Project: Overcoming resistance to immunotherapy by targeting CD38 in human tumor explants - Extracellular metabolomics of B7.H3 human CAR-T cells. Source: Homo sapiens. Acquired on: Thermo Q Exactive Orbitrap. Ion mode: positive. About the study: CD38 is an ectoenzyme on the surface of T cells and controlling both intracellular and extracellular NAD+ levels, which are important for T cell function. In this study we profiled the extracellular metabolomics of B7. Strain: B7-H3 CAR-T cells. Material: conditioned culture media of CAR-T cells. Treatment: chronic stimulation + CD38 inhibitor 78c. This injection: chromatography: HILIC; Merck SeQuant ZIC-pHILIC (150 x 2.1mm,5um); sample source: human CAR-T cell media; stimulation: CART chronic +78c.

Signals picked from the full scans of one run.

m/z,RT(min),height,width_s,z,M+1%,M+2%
182.018,7.74,5.0e5,9,-,-,-
168.138,7.74,4.9e5,59,-,-,-
257.150,7.74,4.7e5,36,-,-,-
142.123,7.74,3.9e5,74,-,-,-
210.087,7.74,3.5e5,54,-,-,-
90.055,7.76,1.7e6,23,-,-,-
202.119,7.76,6.2e5,18,-,-,-
212.091,7.76,5.2e5,14,-,-,-
83.060,7.77,3.4e6,7,-,-,-
172.133,7.77,2.3e6,67,-,-,-
190.108,7.77,2.0e6,69,-,-,-
273.108,7.77,1.2e6,28,-,-,-
144.982,7.77,1.2e6,33,-,-,-
187.225,7.77,4.7e5,64,-,-,-
242.114,7.77,4.3e5,25,-,-,-
228.196,7.79,1.2e6,67,-,-,-
88.076,7.79,1.2e6,63,-,-,-
127.087,7.79,4.1e5,28,-,-,-
201.051,7.79,3.2e5,13,-,-,-
161.092,7.81,3.3e6,13,1,12,-
148.043,7.81,3.3e6,12,-,-,-
187.071,7.81,2.0e6,25,-,-,-
162.122,7.81,1.3e6,12,-,-,-
212.104,7.81,6.7e5,13,-,-,-
123.055,7.81,6.0e5,62,-,-,-
180.069,7.81,3.7e5,15,-,-,-
168.066,7.81,3.6e5,54,-,-,-
171.149,7.81,3.6e5,73,-,-,-
124.087,7.83,3.4e6,17,-,-,-
144.066,7.83,1.4e6,21,-,-,-
156.066,7.83,9.2e5,32,-,-,-
230.066,7.83,4.6e5,23,-,-,-
236.014,7.85,2.3e6,38,1,10,-
163.110,7.85,1.6e6,13,-,-,-
291.119,7.85,6.9e5,15,-,-,-
141.066,7.85,6.9e5,25,-,-,-
146.981,7.85,5.6e5,33,-,-,-
308.113,7.85,5.0e5,29,-,-,-
202.180,7.85,4.6e5,64,-,-,-
153.041,7.85,3.8e5,10,-,-,-
302.160,7.85,3.3e5,10,-,-,-
198.076,7.87,1.0e6,16,-,-,-
247.129,7.87,6.6e5,25,-,-,-
102.091,7.87,6.2e5,14,-,-,-
169.061,7.87,5.7e5,28,-,-,-
204.160,7.87,5.6e5,14,-,-,-
294.155,7.87,5.6e5,46,-,-,-
206.045,7.87,5.5e5,12,-,-,-
449.039,7.87,4.6e5,14,-,-,-
260.197,7.87,4.5e5,25,-,-,-
155.107,7.87,4.3e5,64,-,-,-
307.065,7.87,3.4e5,14,-,-,-
267.049,7.87,3.4e5,9,-,-,-
229.093,7.89,1.2e6,12,-,-,-
350.162,7.89,1.1e6,9,-,-,-
202.071,7.89,1.1e6,20,-,-,-
259.140,7.89,5.9e5,16,-,-,-
532.184,7.89,4.4e5,13,-,-,-
162.059,7.91,6.9e5,13,-,-,-
138.055,7.91,4.7e5,28,-,-,-
717.823,7.93,1.1e6,17,2,61,-
251.075,7.93,9.9e5,13,-,-,-
206.102,7.93,7.3e5,14,-,-,-
356.088,7.93,6.3e5,9,-,-,-
220.101,7.93,6.3e5,15,-,-,-
212.067,7.93,5.6e5,13,-,-,-
312.111,7.93,4.3e5,22,-,-,-
549.198,7.93,4.0e5,11,-,-,-
218.114,7.93,4.0e5,21,-,-,-
302.071,7.95,1.5e6,22,-,-,-
276.108,7.95,1.1e6,24,1,18,-
320.074,7.95,1.1e6,10,-,-,-
264.127,7.95,8.7e5,15,-,-,-
89.035,7.95,8.2e5,12,-,-,-
250.051,7.95,8.2e5,22,-,-,-
494.080,7.95,7.9e5,16,-,-,-
261.121,7.95,6.5e5,17,-,-,-
174.040,7.95,5.1e5,23,-,-,-
205.097,7.95,4.8e5,17,-,-,-
257.027,7.95,4.4e5,14,-,-,-
175.098,7.95,4.2e5,13,-,-,-
211.021,7.95,3.6e5,15,-,-,-
511.050,7.95,3.5e5,16,-,-,-
402.081,7.95,3.4e5,20,-,-,-
274.128,7.95,3.2e5,8,-,-,-
83.060,7.97,3.5e6,54,-,-,-
391.183,7.97,2.8e6,13,1,22,-
550.195,7.97,1.7e6,13,1,22,-
155.082,7.97,1.2e6,22,-,-,-
244.079,7.97,8.5e5,14,-,-,-
403.230,7.97,8.0e5,12,-,-,-
191.103,7.97,5.5e5,18,-,-,-
726.336,7.97,4.2e5,20,2,138,-
129.066,7.97,3.4e5,26,-,-,-
451.173,7.97,3.3e5,9,-,-,-
270.145,7.97,3.3e5,11,-,-,-
277.089,7.99,7.0e5,13,-,-,-
469.080,7.99,6.7e5,15,-,-,-
488.179,7.99,6.2e5,15,-,-,-
379.121,7.99,5.0e5,12,-,-,-
392.167,7.99,4.6e5,14,-,-,-
412.088,7.99,4.3e5,13,-,-,-
306.945,7.99,4.3e5,10,-,-,-
759.214,7.99,3.7e5,7,-,-,-
155.043,8.00,1.5e6,18,-,-,-
258.097,8.00,4.4e5,22,-,-,-
601.134,8.00,3.6e5,13,-,-,-
594.129,8.00,3.3e5,12,-,-,-
204.087,8.02,2.9e6,17,1,10,-
579.152,8.02,2.6e6,13,1,26,-
406.080,8.02,1.9e6,13,-,-,-
495.076,8.02,1.5e6,15,1,17,-
85.028,8.02,1.5e6,17,-,-,-
307.026,8.02,8.9e5,21,-,-,-
194.118,8.02,8.6e5,62,-,-,-
595.126,8.02,7.5e5,12,-,-,-
166.071,8.02,5.8e5,23,-,-,-
573.054,8.02,4.2e5,18,-,-,-
385.150,8.04,3.7e6,15,-,-,-
112.076,8.04,3.5e6,16,-,-,-
145.050,8.04,2.2e6,16,-,-,-
127.039,8.04,1.6e6,15,-,-,-
413.084,8.04,1.3e6,16,1,15,-
243.098,8.04,1.3e6,14,-,-,-
578.155,8.04,1.1e6,13,-,-,-
156.102,8.04,1.1e6,15,-,-,-
490.121,8.04,8.3e5,18,1,24,-
368.136,8.04,8.2e5,14,-,-,-
362.086,8.04,8.1e5,10,-,-,-
163.060,8.04,6.0e5,14,-,-,-
281.030,8.04,4.2e5,20,-,-,-
115.087,8.04,3.7e5,17,-,-,-
224.059,8.04,3.5e5,23,-,-,-
219.027,8.04,3.5e5,18,-,-,-
574.196,8.04,3.5e5,14,-,-,-
297.078,8.04,3.5e5,15,-,-,-
197.090,8.06,1.7e6,15,-,-,-
176.105,8.06,1.0e6,16,-,-,-
195.038,8.06,1.0e6,12,-,-,-
207.098,8.06,5.0e5,13,-,-,-
380.048,8.06,4.8e5,23,-,-,-
376.102,8.06,4.6e5,12,-,-,-
97.029,8.06,4.5e5,15,-,-,-
520.145,8.06,3.8e5,8,-,-,-
244.166,8.06,3.6e5,9,-,-,-
406.132,8.06,3.4e5,17,-,-,-
306.082,8.06,3.3e5,8,-,-,-
192.102,8.06,3.3e5,30,-,-,-
129.102,8.08,1.2e6,14,-,-,-
216.098,8.08,6.1e5,10,-,-,-
155.045,8.08,6.1e5,13,-,-,-
471.187,8.08,4.0e5,9,-,-,-
449.127,8.08,3.9e5,12,-,-,-
363.079,8.08,3.8e5,18,-,-,-
301.075,8.08,3.7e5,21,-,-,-
240.108,8.08,3.5e5,6,-,-,-
287.081,8.10,2.0e6,9,-,-,-
106.086,8.10,1.4e6,17,-,-,-
472.184,8.10,1.2e6,12,1,27,-
84.081,8.10,6.5e5,14,-,-,-
382.151,8.10,5.3e5,14,-,-,-
489.125,8.10,4.6e5,20,-,-,-
348.069,8.10,4.1e5,12,-,-,-
232.093,8.10,3.3e5,13,-,-,-
297.094,8.12,3.2e6,12,1,8,11
332.096,8.12,2.1e6,14,1,28,-
310.113,8.12,2.0e6,14,1,14,13
222.043,8.12,1.4e6,14,-,-,-
258.108,8.12,1.1e6,13,-,-,-
215.066,8.12,1.1e6,25,-,-,-
156.029,8.12,1.1e6,32,-,-,-
175.119,8.12,9.9e5,33,-,-,-
188.092,8.12,8.3e5,9,-,-,-
386.133,8.12,3.9e5,14,-,-,-
255.098,8.12,3.8e5,26,-,-,-
392.193,8.14,2.7e6,12,1,20,-
302.135,8.14,2.6e6,14,1,13,-
385.004,8.14,4.6e5,25,-,-,-
132.077,8.14,3.4e5,25,-,-,-
284.135,8.16,8.3e5,15,-,-,-
329.062,8.16,5.0e5,10,-,-,-
385.129,8.18,2.6e6,17,-,-,-
349.052,8.18,2.1e6,10,1,12,10
310.065,8.18,6.8e5,10,-,-,-
153.066,8.18,6.5e5,35,-,-,-
205.082,8.18,4.3e5,13,-,-,-
197.056,8.18,3.3e5,28,-,-,-
241.130,8.20,2.6e6,16,1,10,-
260.070,8.20,1.5e6,9,-,-,-
246.108,8.20,9.9e5,17,-,-,-
951.267,8.20,7.9e5,21,-,-,-
318.129,8.20,6.7e5,14,-,-,-
341.084,8.20,5.3e5,9,-,-,-
192.087,8.22,2.6e6,10,-,-,-
167.053,8.22,6.9e5,9,-,-,-
289.085,8.22,3.6e5,14,-,-,-
292.085,8.24,1.0e6,12,-,-,-
333.019,8.24,8.8e5,14,-,-,-
244.064,8.24,8.7e5,10,-,-,-
203.139,8.24,7.4e5,22,-,-,-
